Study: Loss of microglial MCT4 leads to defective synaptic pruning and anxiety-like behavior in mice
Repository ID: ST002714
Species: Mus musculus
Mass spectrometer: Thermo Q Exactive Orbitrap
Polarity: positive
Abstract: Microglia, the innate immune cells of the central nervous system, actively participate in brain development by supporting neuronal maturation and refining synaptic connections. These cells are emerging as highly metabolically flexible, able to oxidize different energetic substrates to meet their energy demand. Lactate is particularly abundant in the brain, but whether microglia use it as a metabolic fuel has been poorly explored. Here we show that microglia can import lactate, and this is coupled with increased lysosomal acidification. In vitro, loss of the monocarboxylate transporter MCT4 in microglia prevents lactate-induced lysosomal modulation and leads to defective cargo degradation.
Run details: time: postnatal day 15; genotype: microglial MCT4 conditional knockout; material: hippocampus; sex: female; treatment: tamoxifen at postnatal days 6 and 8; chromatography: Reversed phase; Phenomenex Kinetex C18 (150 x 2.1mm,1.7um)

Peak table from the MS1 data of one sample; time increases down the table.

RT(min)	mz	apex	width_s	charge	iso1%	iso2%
4.37	180.160	4.3e4	17	-	-	-
4.37	139.112	4.3e4	11	-	-	-
4.37	142.978	4.3e4	10	-	-	-
4.38	68.993	3.8e5	7	-	-	-
4.38	123.049	1.7e5	9	-	-	-
4.38	70.065	4.6e4	18	-	-	-
4.38	100.112	3.7e4	6	-	-	-
4.38	224.989	3.6e4	5	-	-	-
4.38	142.967	3.3e4	7	-	-	-
4.38	182.978	8.3e4	7	-	-	-
4.38	241.216	3.2e4	9	-	-	-
4.39	111.081	2.8e4	3	-	-	-
4.40	131.979	4.2e4	6	-	-	-
4.40	129.959	4.0e4	5	-	-	-
4.40	366.865	3.6e4	4	-	-	-
4.40	120.015	4.8e4	8	-	-	-
4.40	137.096	3.9e4	5	-	-	-
4.40	155.001	3.7e4	7	-	-	-
4.40	125.972	3.5e4	2	-	-	-
4.40	183.138	3.3e4	11	-	-	-
4.40	181.123	3.1e4	17	-	-	-
4.41	83.063	6.9e4	8	-	-	-
4.41	131.082	3.7e4	5	-	-	-
4.41	199.133	3.2e4	4	-	-	-
4.41	145.986	3.1e4	2	-	-	-
4.41	85.028	2.9e4	2	-	-	-
4.41	134.045	2.5e4	4	-	-	-
4.41	112.520	6.5e4	3	-	-	-
4.41	184.486	4.6e4	3	-	-	-
4.41	87.092	4.3e4	6	-	-	-
4.41	94.521	4.2e4	8	-	-	-
4.41	157.123	3.8e4	8	-	-	-
4.41	139.497	3.8e4	7	-	-	-
4.41	82.014	3.0e4	5	-	-	-
4.41	136.022	2.7e4	6	-	-	-
4.42	98.060	3.3e4	4	-	-	-
4.43	391.284	3.9e4	19	-	-	-
4.43	89.002	3.5e4	4	-	-	-
4.43	72.045	3.0e4	2	-	-	-
4.43	201.973	4.8e4	24	-	-	-
4.43	117.970	2.4e4	2	-	-	-
4.44	102.038	1.1e5	6	-	-	-
4.44	129.066	3.4e4	2	-	-	-
4.44	91.529	3.3e4	7	-	-	-
4.44	101.012	2.4e4	2	-	-	-
4.44	227.128	2.3e4	2	-	-	-
4.45	127.112	2.8e4	2	-	-	-
4.46	83.063	6.3e4	4	-	-	-
4.46	183.982	5.3e4	3	-	-	-
4.46	314.850	3.4e4	2	-	-	-
4.46	138.055	3.2e4	7	-	-	-
4.46	113.960	1.4e5	11	-	-	-
4.46	182.977	9.8e4	8	-	-	-
4.46	111.024	7.0e4	8	-	-	-
4.46	201.991	4.5e4	5	-	-	-
4.46	261.917	4.4e4	2	-	-	-
4.46	116.524	3.9e4	4	-	-	-
4.46	111.055	3.2e4	3	-	-	-
4.46	121.027	3.1e4	3	-	-	-
4.46	173.117	3.1e4	2	-	-	-
4.46	110.009	3.0e4	3	-	-	-
4.46	232.928	2.8e4	3	-	-	-
4.47	82.019	4.9e4	9	-	-	-
4.47	122.019	4.0e4	9	-	-	-
4.47	141.964	3.7e4	5	-	-	-
4.47	109.516	3.6e4	2	-	-	-
4.47	151.112	3.4e4	2	-	-	-
4.47	186.118	3.3e4	4	-	-	-
4.47	127.982	2.6e4	2	-	-	-
4.47	128.971	3.7e4	7	-	-	-
4.47	173.030	3.1e4	4	-	-	-
4.47	100.529	2.5e4	3	-	-	-
4.48	199.133	2.8e4	4	-	-	-
4.49	68.993	3.0e5	32	-	-	-
4.49	133.975	1.1e5	10	-	-	-
4.49	83.086	3.3e4	5	-	-	-
4.49	136.076	3.2e4	10	-	-	-
4.50	190.988	3.8e4	5	-	-	-
4.50	97.040	3.6e4	5	-	-	-
4.50	173.079	3.4e4	4	-	-	-
4.50	111.081	3.4e4	14	-	-	-
4.50	231.971	3.1e4	5	-	-	-
4.50	109.065	3.0e4	6	-	-	-
4.50	97.534	2.8e4	3	-	-	-
4.50	112.520	4.4e4	9	-	-	-
4.50	86.006	3.4e4	3	-	-	-
4.51	132.066	3.1e4	12	-	-	-
4.51	206.938	2.7e4	3	-	-	-
4.51	167.107	4.2e4	6	-	-	-
4.51	282.905	3.0e4	7	-	-	-
4.52	72.009	4.6e4	22	-	-	-
4.52	285.893	3.7e4	13	-	-	-
4.52	106.029	3.4e4	3	-	-	-
4.52	99.516	2.9e4	3	-	-	-
4.53	110.017	1.2e5	7	-	-	-
4.53	110.017	9.4e4	3	-	-	-
4.53	182.977	8.4e4	9	-	-	-
4.53	247.965	3.0e4	6	-	-	-
4.53	161.974	2.9e4	8	-	-	-
4.54	83.064	3.4e4	3	-	-	-
4.54	100.029	2.7e4	2	-	-	-
4.54	250.147	2.7e4	4	-	-	-
4.54	141.953	5.0e4	5	-	-	-
4.54	112.956	3.6e4	6	-	-	-
4.54	156.995	3.5e4	4	-	-	-
4.54	153.033	3.2e4	4	-	-	-
4.54	98.071	3.2e4	6	-	-	-
4.54	197.154	2.4e4	2	-	-	-
4.55	102.038	4.8e4	5	-	-	-
4.55	131.979	4.0e4	10	-	-	-
4.55	145.990	3.4e4	6	-	-	-
4.55	173.030	2.5e4	2	-	-	-
4.55	191.935	3.6e4	6	-	-	-
4.55	220.891	3.5e4	5	-	-	-
4.55	163.965	3.2e4	4	-	-	-
4.55	133.979	2.8e4	8	-	-	-
4.55	417.846	2.7e4	4	-	-	-
4.56	165.983	3.3e4	2	-	-	-
4.58	151.076	4.0e4	8	-	-	-
4.58	195.101	3.3e4	5	-	-	-
4.58	257.967	3.3e4	2	-	-	-
4.58	260.924	3.2e4	2	-	-	-
4.58	69.070	3.0e4	5	-	-	-
4.58	127.982	2.9e4	4	-	-	-
4.58	109.065	2.8e4	5	-	-	-
4.58	141.953	5.2e4	19	-	-	-
4.58	163.940	3.3e4	16	-	-	-
4.58	190.988	3.2e4	5	-	-	-
4.58	129.959	3.1e4	8	-	-	-
4.58	80.016	3.0e4	7	-	-	-
4.58	171.138	2.7e4	3	-	-	-
4.58	119.957	2.5e4	5	-	-	-
4.58	197.117	2.3e4	2	-	-	-
4.58	91.029	2.3e4	4	-	-	-
4.59	131.980	4.4e4	2	-	-	-
4.59	141.965	4.1e4	1	-	-	-
4.59	183.982	3.5e4	6	-	-	-
4.59	137.000	3.4e4	4	-	-	-
4.59	72.045	3.4e4	7	-	-	-
4.59	79.517	2.9e4	7	-	-	-
4.59	141.979	2.9e4	4	-	-	-
4.59	168.010	2.6e4	4	-	-	-
4.59	188.979	2.4e4	1	-	-	-
4.59	111.055	3.2e4	4	-	-	-
4.59	126.028	2.8e4	9	-	-	-
4.60	112.021	2.3e4	3	-	-	-
4.61	100.030	3.9e4	3	-	-	-
4.61	138.055	2.6e4	7	-	-	-
4.62	143.959	5.8e4	35	-	-	-
4.62	94.521	3.2e4	4	-	-	-
4.62	151.076	2.5e4	5	-	-	-
4.63	141.953	5.2e4	6	-	-	-
4.63	235.960	4.0e4	17	-	-	-
4.63	197.154	2.6e4	3	-	-	-
4.63	228.232	2.2e4	2	-	-	-
4.63	133.927	3.8e4	16	-	-	-
4.63	94.547	3.5e4	4	-	-	-
4.63	173.117	3.4e4	8	-	-	-
4.63	209.970	3.1e4	5	-	-	-
4.63	187.960	2.5e4	4	-	-	-
4.64	87.055	2.7e4	2	-	-	-
4.64	136.076	2.6e4	1	-	-	-
4.65	153.956	3.3e4	13	-	-	-
4.65	145.955	2.7e4	1	-	-	-
4.65	155.070	3.3e4	15	-	-	-
4.65	100.529	2.9e4	6	-	-	-
4.66	287.980	2.7e4	3	-	-	-
4.66	90.529	1.0e5	12	-	-	-
4.66	106.963	4.2e4	10	-	-	-
4.66	143.011	3.3e4	3	-	-	-
4.66	188.979	2.7e4	2	-	-	-
4.67	117.970	4.9e4	22	-	-	-
4.67	122.019	4.2e4	11	-	-	-
4.67	249.970	3.7e4	17	-	-	-
4.67	188.458	3.4e4	2	-	-	-
4.67	156.995	3.4e4	4	-	-	-
4.67	153.033	3.3e4	4	-	-	-
4.67	199.076	3.0e4	5	-	-	-
4.67	104.107	6.9e4	13	-	-	-
4.67	97.029	4.9e4	36	-	-	-
4.67	157.123	3.1e4	10	-	-	-
4.67	125.991	2.9e4	3	-	-	-
4.67	257.967	2.7e4	3	-	-	-
4.67	191.935	2.6e4	3	-	-	-
4.68	90.009	1.7e5	2	-	-	-
4.68	170.958	4.6e4	16	-	-	-
4.68	181.084	4.5e4	17	-	-	-
4.68	91.528	4.3e4	26	-	-	-
4.68	130.492	3.9e4	7	-	-	-
4.68	275.960	3.1e4	11	-	-	-
4.68	87.055	3.0e4	5	-	-	-
4.68	417.847	2.9e4	4	-	-	-
4.68	72.045	2.9e4	6	-	-	-
4.68	213.185	2.8e4	2	-	-	-
4.68	128.046	2.6e4	2	-	-	-
4.69	74.975	4.2e4	28	-	-	-
4.69	143.963	3.8e4	18	-	-	-
4.69	127.112	3.7e4	22	-	-	-
4.69	201.991	3.6e4	8	-	-	-
4.69	126.028	3.5e4	8	-	-	-
4.69	181.123	3.4e4	3	-	-	-
4.69	323.888	3.4e4	7	-	-	-
4.69	163.965	3.4e4	21	-	-	-
4.69	121.027	3.2e4	7	-	-	-
4.69	125.038	3.1e4	6	-	-	-
4.69	69.070	2.5e4	2	-	-	-
4.69	124.039	5.7e4	9	-	-	-
4.69	100.051	3.8e4	34	-	-	-
4.69	350.058	3.1e4	7	-	-	-
4.69	97.040	3.1e4	13	-	-	-
4.69	97.008	3.1e4	9	-	-	-
4.69	260.924	3.0e4	4	-	-	-
4.69	206.938	3.0e4	4	-	-	-
4.70	136.076	3.5e4	3	-	-	-
4.70	99.516	3.4e4	3	-	-	-
4.70	282.905	4.4e4	8	-	-	-
4.70	90.020	4.1e4	15	-	-	-
4.70	112.520	3.0e4	8	-	-	-
4.70	85.029	2.8e4	1	-	-	-
4.72	131.969	4.4e4	2	-	-	-
4.72	212.001	4.0e4	3	-	-	-
4.72	189.980	3.7e4	9	-	-	-
4.72	122.019	3.6e4	3	-	-	-
4.72	94.521	3.5e4	4	-	-	-
4.72	86.006	3.4e4	17	-	-	-
4.72	143.011	3.2e4	3	-	-	-
4.72	125.982	3.0e4	13	-	-	-
4.72	180.160	3.9e4	10	-	-	-
4.72	110.009	3.3e4	6	-	-	-
4.72	98.071	3.2e4	4	-	-	-
4.72	165.983	2.8e4	2	-	-	-
4.73	183.986	1.2e5	7	-	-	-
4.73	141.953	5.7e4	6	-	-	-
4.73	112.510	5.5e4	14	-	-	-
4.73	287.980	4.0e4	6	-	-	-
4.73	174.977	3.1e4	14	-	-	-
4.73	144.066	2.7e4	3	-	-	-
4.73	167.020	2.6e4	5	-	-	-
4.74	133.975	1.1e5	15	-	-	-
4.74	106.963	4.4e4	7	-	-	-
4.74	119.957	3.4e4	4	-	-	-
4.74	151.076	3.2e4	3	-	-	-
4.74	112.956	3.2e4	3	-	-	-
4.75	67.510	5.0e4	14	-	-	-
4.75	417.847	2.9e4	4	-	-	-
4.75	226.016	2.9e4	5	-	-	-
4.75	129.959	2.9e4	10	-	-	-
4.75	131.980	5.2e4	7	-	-	-
4.75	236.957	4.1e4	19	-	-	-
4.75	173.079	3.8e4	13	-	-	-
4.75	109.065	3.5e4	9	-	-	-
4.75	129.066	3.0e4	9	-	-	-
4.75	339.860	2.9e4	5	-	-	-
4.75	160.965	2.7e4	4	-	-	-
4.75	382.837	2.7e4	3	-	-	-
4.76	182.977	1.0e5	12	-	-	-
4.76	131.969	4.4e4	9	-	-	-
4.76	220.891	3.4e4	10	-	-	-
4.76	188.979	3.1e4	4	-	-	-
4.76	211.169	2.4e4	2	-	-	-
4.76	77.001	5.2e4	31	-	-	-
4.76	82.019	4.4e4	11	-	-	-
4.76	140.992	3.1e4	3	-	-	-
4.76	121.027	3.0e4	3	-	-	-
4.78	151.983	3.9e4	2	-	-	-
4.78	98.060	3.7e4	29	-	-	-
4.78	138.055	3.1e4	4	-	-	-
4.78	235.960	3.8e4	6	-	-	-
4.78	140.952	3.4e4	10	-	-	-
4.78	260.924	3.2e4	5	-	-	-
4.78	190.988	2.9e4	2	-	-	-
4.79	118.032	4.9e4	12	-	-	-
4.79	123.117	3.9e4	33	-	-	-
4.79	143.963	3.5e4	4	-	-	-
4.79	155.071	3.5e4	7	-	-	-
4.79	188.458	3.3e4	3	-	-	-
4.79	138.991	3.3e4	9	-	-	-
4.79	199.076	3.2e4	3	-	-	-
4.79	157.123	3.1e4	4	-	-	-
4.79	128.046	3.0e4	4	-	-	-
4.79	183.138	2.9e4	9	-	-	-
4.79	103.037	5.6e4	10	-	-	-
4.79	282.905	4.3e4	9	-	-	-
4.79	212.001	3.9e4	8	-	-	-
4.79	153.033	3.1e4	4	-	-	-
4.79	165.983	3.0e4	9	-	-	-
4.79	116.107	2.6e4	2	-	-	-
4.80	168.964	3.3e4	6	-	-	-
4.80	87.092	3.3e4	9	-	-	-
4.80	326.920	3.3e4	4	-	-	-
4.80	153.956	3.2e4	4	-	-	-
4.80	169.998	3.2e4	5	-	-	-
4.80	111.055	3.0e4	5	-	-	-
4.80	235.031	2.5e4	3	-	-	-
4.80	67.510	3.9e4	6	-	-	-
4.81	143.107	4.2e4	22	-	-	-
4.81	323.888	4.0e4	5	-	-	-
4.81	180.472	3.3e4	11	-	-	-
4.82	113.036	4.0e4	5	-	-	-
4.82	117.935	3.1e4	6	-	-	-
4.82	83.086	2.7e4	4	-	-	-
4.82	206.938	2.6e4	3	-	-	-
4.83	136.076	3.5e4	10	-	-	-
4.83	227.128	2.7e4	2	-	-	-
4.83	130.982	4.2e4	10	-	-	-
4.83	151.983	3.4e4	6	-	-	-
4.83	184.969	3.2e4	4	-	-	-
4.83	112.956	2.9e4	3	-	-	-
4.83	214.918	2.6e4	2	-	-	-
4.84	100.030	4.5e4	5	-	-	-
4.84	110.009	4.1e4	3	-	-	-
4.84	98.523	3.7e4	5	-	-	-
4.84	93.024	3.4e4	3	-	-	-
4.84	126.028	3.0e4	8	-	-	-
4.84	131.969	4.8e4	7	-	-	-
4.84	83.039	4.0e4	13	-	-	-
4.84	111.023	4.0e4	3	-	-	-
4.84	85.029	3.9e4	6	-	-	-
4.84	121.027	3.0e4	5	-	-	-
4.85	133.979	3.1e4	4	-	-	-
4.85	82.014	2.6e4	3	-	-	-
4.86	109.065	2.9e4	2	-	-	-
4.86	111.055	2.7e4	5	-	-	-
4.86	133.927	4.4e4	15	-	-	-
4.86	122.019	3.4e4	6	-	-	-
4.87	110.016	1.2e5	15	-	-	-
4.87	133.975	9.6e4	11	-	-	-
4.87	182.977	9.1e4	13	-	-	-
4.87	131.979	4.7e4	4	-	-	-
4.87	94.547	3.4e4	11	-	-	-
4.87	100.112	3.1e4	5	-	-	-
4.87	184.486	2.7e4	2	-	-	-
4.87	112.520	4.0e4	6	-	-	-
4.87	144.066	3.3e4	2	-	-	-
4.87	125.038	3.3e4	5	-	-	-
4.87	155.000	3.2e4	4	-	-	-
4.87	153.033	3.0e4	2	-	-	-
4.88	131.082	3.9e4	25	-	-	-
4.88	157.123	3.7e4	8	-	-	-
4.88	142.991	3.5e4	13	-	-	-
4.88	124.087	3.5e4	13	-	-	-
4.88	104.532	3.4e4	4	-	-	-
4.88	169.998	3.1e4	4	-	-	-
4.88	168.963	2.7e4	3	-	-	-
4.89	100.030	3.8e4	3	-	-	-
4.89	100.529	3.7e4	4	-	-	-
4.89	257.968	3.2e4	4	-	-	-
4.89	199.076	3.1e4	8	-	-	-
4.89	199.133	2.8e4	4	-	-	-
4.90	190.979	2.7e4	5	-	-	-
4.91	323.888	4.2e4	8	-	-	-
4.91	90.020	3.7e4	9	-	-	-
4.91	112.519	3.3e4	2	-	-	-
4.91	186.118	2.8e4	7	-	-	-
4.91	128.971	2.7e4	2	-	-	-
4.91	109.515	2.5e4	3	-	-	-
4.92	141.965	5.4e4	6	-	-	-
4.92	183.138	3.1e4	4	-	-	-
4.92	113.971	2.9e4	5	-	-	-
4.92	174.977	2.8e4	2	-	-	-
4.92	97.076	2.7e4	2	-	-	-
4.92	131.979	4.6e4	2	-	-	-
4.92	121.101	3.7e4	36	-	-	-
4.92	81.518	2.9e4	2	-	-	-
4.92	247.965	2.8e4	2	-	-	-
4.92	137.060	2.5e4	3	-	-	-
4.94	129.066	2.6e4	6	-	-	-
4.94	90.531	2.6e4	3	-	-	-
4.95	130.492	4.3e4	5	-	-	-
4.95	110.027	2.8e4	5	-	-	-
4.95	85.028	2.7e4	3	-	-	-
4.96	79.517	3.4e4	2	-	-	-
4.96	82.519	3.3e4	3	-	-	-
4.96	214.918	3.5e4	4	-	-	-
4.96	104.532	3.1e4	2	-	-	-
4.98	116.966	3.9e4	28	-	-	-
